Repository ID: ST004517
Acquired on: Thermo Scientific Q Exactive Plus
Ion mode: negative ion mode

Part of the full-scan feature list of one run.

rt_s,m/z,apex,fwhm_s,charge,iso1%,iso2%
854,84.008,1.2e5,4,-,-,-
854,325.275,1.2e5,3,1,26,-
855,144.923,6.5e5,8,-,-,-
855,483.369,1.2e5,4,1,26,-
855,523.364,9.2e4,3,1,28,-
855,583.349,8.7e4,2,1,38,-
856,403.285,1.7e5,2,1,25,-
856,962.651,1.0e5,14,-,-,-
856,313.275,5.7e5,3,1,21,-
856,191.007,3.5e5,39,-,-,-
856,351.265,1.9e5,3,1,23,-
856,493.354,1.6e5,3,1,38,-
857,483.273,2.9e5,8,1,20,5
857,521.333,2.3e5,3,1,25,-
857,464.315,2.3e5,5,1,21,-
857,560.344,2.1e5,3,1,29,-
857,961.648,1.8e5,13,-,-,-
857,539.323,1.1e5,3,1,30,-
857,356.187,1.8e5,2,1,24,-
857,670.366,1.4e5,3,1,34,-
857,444.312,1.4e5,2,1,27,-
857,643.347,1.1e5,3,1,41,31
857,326.270,1.0e5,2,1,26,-
858,312.255,3.4e5,3,1,17,-
858,721.363,3.0e5,3,1,35,10
858,760.396,1.4e5,3,1,44,15
859,144.923,8.0e5,4,-,-,-
859,495.295,9.6e4,2,1,34,-
860,144.923,7.7e5,2,-,-,-
860,606.241,1.1e5,3,1,48,20
860,425.302,3.7e5,2,1,26,3
860,298.006,1.3e5,31,1,12,-
860,258.995,9.7e4,40,-,-,-
861,497.258,1.7e5,6,1,33,-
861,374.270,1.0e5,3,1,28,40
862,297.244,1.7e5,4,1,24,-
862,144.923,8.2e5,7,-,-,-
863,344.281,7.1e5,2,1,19,-
863,383.291,1.5e5,3,-,-,-
863,334.252,1.4e5,2,-,-,-
863,451.270,1.3e5,3,1,29,-
863,537.416,1.8e5,5,1,40,7
863,674.319,1.3e5,3,1,48,-
864,351.203,5.9e5,2,1,19,8
864,439.318,3.6e5,2,1,25,-
864,390.214,1.0e5,2,-,-,-
864,305.197,9.1e4,3,-,-,-
865,547.349,2.0e5,3,1,30,-
865,586.360,1.1e5,3,1,34,-
866,271.228,6.4e5,3,1,18,-
867,623.416,5.2e5,2,1,41,8
867,106.041,5.1e5,2,-,-,-
867,471.348,8.9e4,3,1,31,-
867,427.354,1.3e5,3,1,27,-
868,285.244,8.7e5,4,1,18,-
868,407.244,1.3e5,2,1,26,-
869,106.041,7.0e5,1,-,-,-
869,696.301,1.2e5,6,1,47,10
869,326.270,2.5e5,2,1,21,-
869,674.319,1.9e5,6,1,37,9
870,270.943,2.5e5,45,1,9,-
870,611.285,2.2e5,5,1,41,10
870,451.318,1.7e5,3,1,26,-
870,224.937,8.8e4,39,-,-,-
871,327.233,4.9e5,3,1,25,-
871,327.127,9.7e4,2,-,-,-
871,509.385,2.6e5,16,1,32,-
871,487.113,2.1e5,2,1,30,20
871,653.375,1.5e5,3,1,39,-
871,621.521,1.3e5,11,1,39,9
871,526.124,1.2e5,2,1,46,-
872,196.036,1.8e5,6,1,9,-
872,327.290,5.9e5,3,1,22,-
873,409.307,6.0e5,3,1,22,-
873,285.244,3.6e5,3,1,21,-
873,360.268,3.1e5,3,1,22,32
873,387.286,1.5e5,3,-,-,-
873,366.301,3.3e5,3,1,24,-
873,380.317,2.2e5,3,1,31,-
875,106.041,4.0e5,2,-,-,-
875,582.510,1.7e5,15,1,41,12
875,297.244,1.4e5,3,1,19,-
875,163.113,1.4e5,2,-,-,-
876,353.200,3.7e5,6,1,17,5
876,473.312,1.2e5,3,1,30,-
876,497.218,1.2e5,2,1,30,-
877,380.317,2.5e5,3,1,23,-
877,251.948,1.3e5,16,-,-,-
878,327.290,4.6e5,3,1,21,-
878,202.908,1.2e5,8,-,-,-
878,588.298,2.4e5,10,-,-,-
879,483.273,2.9e5,8,-,-,-
879,549.287,2.9e5,10,1,30,5
879,566.316,2.0e5,8,1,34,-
879,106.041,9.3e5,3,-,-,-
879,441.312,3.4e5,3,1,28,-
880,116.928,7.7e5,5,-,-,-
880,303.233,2.5e5,3,1,22,-
881,340.286,1.1e5,3,1,17,-
881,426.301,2.1e5,5,1,28,-
882,530.370,1.5e5,2,1,32,8
883,491.359,3.1e5,3,1,28,5
884,585.343,1.3e5,3,1,41,-
884,607.385,4.0e5,3,1,39,9
884,386.273,8.7e4,2,1,28,-
885,392.317,1.8e5,6,1,23,-
885,329.249,1.1e5,2,1,27,-
886,169.025,7.8e5,10,-,-,-
887,106.041,8.8e5,2,-,-,-
887,107.036,9.1e4,3,-,-,-
887,467.328,1.8e5,3,1,35,-
888,231.932,4.3e5,5,-,-,-
888,101.934,3.0e5,7,-,-,-
888,379.158,2.9e5,5,1,27,4
888,351.185,2.1e5,4,1,19,4
888,596.490,1.5e5,5,1,40,12
888,398.132,9.3e4,3,1,33,37
888,187.942,9.2e4,5,-,-,-
889,146.966,9.6e4,12,-,-,-
890,116.921,3.4e5,12,-,-,-
890,101.934,2.9e5,8,1,6,-
890,98.939,1.3e5,13,-,-,-
890,452.317,8.7e4,2,1,32,-
890,391.262,4.3e5,2,1,22,28
890,392.317,1.1e5,2,1,26,-
890,537.416,1.0e5,8,-,-,-
890,421.227,9.0e4,5,1,25,-
891,106.041,8.6e5,2,-,-,-
891,511.401,1.7e5,3,1,30,-
891,107.036,1.3e5,2,-,-,-
892,279.233,2.2e5,4,1,18,-
892,429.195,2.0e5,3,1,28,-
892,365.246,3.5e5,3,1,20,30
892,397.226,2.6e5,5,1,19,3
892,561.364,1.5e5,3,1,29,-
893,362.237,2.5e5,8,1,20,6
893,412.289,1.4e5,3,1,25,-
893,354.301,7.0e5,3,1,22,4
893,479.359,2.9e5,3,1,30,4
893,132.868,1.3e5,19,-,-,-
893,518.370,1.6e5,2,1,34,4
893,503.214,1.1e5,4,1,35,16
894,606.241,4.2e5,4,1,47,20
895,375.185,1.7e5,6,-,-,-
896,379.158,1.0e5,3,1,22,-
897,591.463,1.0e5,5,1,38,-
897,325.184,8.9e5,15,1,18,5
897,106.041,6.3e5,2,-,-,-
897,183.934,3.7e5,10,1,2,2
897,667.563,9.9e4,11,1,46,11
897,628.552,9.0e4,12,1,42,10
898,169.026,7.6e5,21,1,7,-
898,124.002,7.5e5,20,1,3,-
898,101.981,4.7e5,20,-,-,-
898,101.934,2.6e5,4,-,-,-
898,270.943,1.9e5,7,1,10,-
898,80.012,8.7e4,20,-,-,-
898,116.921,2.9e5,11,-,-,-
899,146.966,1.6e5,20,-,-,-
899,405.174,1.2e5,2,1,22,-
899,305.249,9.8e4,2,1,18,-
901,402.301,4.9e5,2,1,30,4
901,617.490,1.3e5,8,1,38,-
901,487.318,1.1e5,2,1,32,-
901,106.041,2.6e5,2,-,-,-
901,578.479,2.0e5,7,1,37,8
901,380.317,1.9e5,2,1,23,-
901,441.253,9.5e4,6,1,24,-
904,298.006,1.6e5,14,1,13,-
904,84.991,5.5e5,34,-,-,-
904,173.979,1.1e5,20,-,-,-
905,106.041,4.2e5,2,-,-,-
905,116.921,1.7e5,5,-,-,-
906,368.317,4.9e5,3,1,22,3
906,453.334,1.3e5,3,1,28,-
906,129.976,1.0e5,22,-,-,-
906,219.984,9.2e4,20,-,-,-
907,191.008,3.5e5,20,-,-,-
907,168.987,1.2e5,20,-,-,-
907,152.978,1.2e5,20,-,-,-
908,428.317,4.1e5,2,1,29,5
908,513.334,1.0e5,2,1,36,-
910,144.923,8.6e5,5,-,-,-
911,299.259,1.2e5,3,1,21,-
911,481.157,1.3e5,3,1,34,13
912,372.312,4.7e5,5,1,21,3
913,411.323,1.3e5,3,1,28,-
913,389.302,2.0e5,2,-,-,-
913,479.349,1.1e5,1,1,34,-
913,362.283,3.6e5,2,-,-,-
913,132.868,1.3e5,8,-,-,-
913,457.328,1.2e5,2,-,-,-
914,355.322,2.4e5,3,1,23,-
914,354.301,1.8e5,2,1,20,-
914,134.895,1.8e5,16,-,-,-
914,98.939,1.4e5,15,-,-,-
914,142.929,9.5e4,17,-,-,-
914,529.305,8.9e4,3,1,38,-
915,325.184,9.2e5,3,1,19,5
915,116.929,8.1e5,4,-,-,-
